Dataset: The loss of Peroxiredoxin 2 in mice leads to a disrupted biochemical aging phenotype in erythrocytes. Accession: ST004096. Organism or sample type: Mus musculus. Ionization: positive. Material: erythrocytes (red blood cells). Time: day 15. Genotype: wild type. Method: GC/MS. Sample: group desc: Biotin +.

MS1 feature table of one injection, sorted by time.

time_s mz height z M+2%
883 253.1 2.8e5 - -
883 65.1 2.8e5 - -
883 242.2 2.7e5 - -
883 314.4 2.7e5 - -
883 303.3 2.6e5 - -
883 297.3 2.6e5 - -
883 243.2 2.5e5 - -
883 312.5 2.5e5 - -
883 244.4 2.5e5 - -
883 287.3 2.4e5 - -
883 429.2 2.3e5 - -
883 272.1 2.3e5 - -
883 239.2 2.2e5 - -
883 102.1 2.2e5 - -
883 365.0 2.2e5 - -
883 350.2 2.2e5 - -
883 250.3 2.0e5 - -
883 285.3 2.0e5 - -
883 258.3 2.0e5 - -
883 430.3 2.0e5 1 21
883 269.3 1.9e5 - -
883 100.2 1.9e5 - -
883 442.4 1.9e5 - -
883 87.1 1.8e5 - -
883 315.3 1.8e5 - -
883 226.2 1.7e5 - -
883 286.3 1.7e5 - -
883 317.4 1.6e5 - -
883 345.4 1.6e5 - -
883 251.2 1.4e5 - -
883 347.4 1.4e5 - -
883 252.2 1.4e5 - -
883 298.3 1.3e5 - -
883 240.2 1.3e5 - -
883 441.4 1.3e5 - -
883 88.2 1.2e5 - -
883 237.2 1.1e5 - -
883 296.1 1.0e5 - -
883 304.3 9.4e4 - -
883 338.8 9.1e4 - -
